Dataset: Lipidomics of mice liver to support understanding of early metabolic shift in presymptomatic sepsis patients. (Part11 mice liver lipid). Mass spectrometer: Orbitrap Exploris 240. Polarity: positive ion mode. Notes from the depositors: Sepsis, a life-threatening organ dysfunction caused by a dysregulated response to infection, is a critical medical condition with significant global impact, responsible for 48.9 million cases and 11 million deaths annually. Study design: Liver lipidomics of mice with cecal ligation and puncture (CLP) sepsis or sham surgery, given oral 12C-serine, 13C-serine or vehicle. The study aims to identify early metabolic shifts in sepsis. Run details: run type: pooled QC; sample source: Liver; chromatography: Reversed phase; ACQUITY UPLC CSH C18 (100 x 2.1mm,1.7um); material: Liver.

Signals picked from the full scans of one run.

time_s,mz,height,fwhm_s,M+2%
656,812.616,2.3e7,12,15
657,794.606,5.2e6,11,-
659,764.616,7.4e6,12,13
660,752.559,2.3e6,11,13
661,776.559,2.0e7,11,13
665,746.606,2.8e7,15,12
685,834.220,3.2e6,12,68
693,658.541,2.1e6,12,12
702,702.543,2.3e6,13,11
714,838.632,2.1e6,12,17
715,752.559,1.8e7,12,13
721,759.637,3.5e6,14,-
728,762.601,1.5e7,14,12
735,684.203,2.2e6,11,47
750,811.668,1.8e7,13,15
751,788.616,5.0e7,14,13
751,892.298,9.2e6,11,71
751,810.598,2.4e6,14,12
754,785.653,6.6e6,13,16
787,615.496,8.1e6,6,9
787,610.541,8.0e6,6,9
787,631.470,3.7e6,6,14
789,774.253,4.9e6,5,54
791,1101.339,1.2e7,5,62
791,1100.338,1.1e7,5,-
792,1072.307,1.9e8,4,101
792,1129.371,1.2e7,4,60
792,1128.370,1.1e7,4,-
792,202.078,8.4e6,4,-
792,1114.349,3.4e6,5,100
792,746.569,7.2e6,5,11
792,814.632,7.2e6,6,-
792,1040.300,3.4e6,4,86
793,636.556,1.8e7,5,10
793,641.512,1.6e7,5,11
793,657.485,7.0e6,5,14
793,984.237,4.9e6,5,83
793,678.603,2.5e6,5,-
793,848.271,1.0e7,4,65
793,664.587,4.4e6,4,-
797,536.613,3.3e6,4,-
797,796.585,3.3e6,5,28
797,773.654,2.4e6,5,-
798,844.645,9.0e6,5,16
798,900.708,6.1e6,6,23
798,849.600,6.1e6,6,19
798,831.695,3.6e6,5,16
798,865.575,2.7e6,5,25
798,886.693,2.7e6,5,19
799,872.677,3.8e6,7,20
801,644.598,3.3e6,4,-
801,666.580,2.4e6,4,-
803,802.632,2.1e6,6,-
804,748.621,2.5e6,5,15
804,1044.203,2.1e6,5,89
805,799.669,8.1e6,5,16
806,649.517,2.3e7,5,12
806,644.561,1.9e7,3,12
806,665.491,9.4e6,5,16
806,627.535,8.3e6,3,10
806,672.593,7.3e6,3,11
806,686.609,3.1e6,4,13
809,675.532,5.7e6,4,12
809,670.577,5.3e6,4,-
809,691.506,2.9e6,3,20
809,1040.299,3.2e6,4,88
810,984.237,6.9e6,4,89
810,1012.268,2.1e6,4,80
812,686.572,1.2e7,3,12
812,691.528,1.2e7,4,12
812,707.501,6.5e6,4,-
812,924.270,5.8e6,3,75
814,708.508,4.8e6,5,10
814,714.603,4.0e6,4,14
814,966.317,3.4e7,3,79
814,1012.267,2.1e6,4,94
815,982.258,3.7e6,4,-
816,780.590,2.5e6,5,-
816,813.684,1.4e8,5,15
816,851.640,4.1e6,3,25
817,1146.326,1.7e8,4,-
817,835.666,2.6e7,4,16
817,1202.389,1.4e7,4,-
817,202.078,8.0e6,4,-
817,1174.356,7.0e6,4,98
817,1188.365,3.3e6,5,-
818,787.669,6.3e7,5,13
818,809.651,1.2e7,4,16
818,790.632,3.6e6,5,16
818,924.269,2.6e6,4,86
819,758.222,6.0e6,4,59
819,607.470,4.8e6,4,12
819,1160.003,4.0e6,3,32
819,586.541,3.4e6,4,9
820,591.496,1.2e7,4,8
820,551.503,2.2e6,4,7
820,651.532,3.8e6,4,10
820,646.577,2.2e6,4,14
821,994.716,2.5e6,4,17
821,972.735,2.3e6,4,21
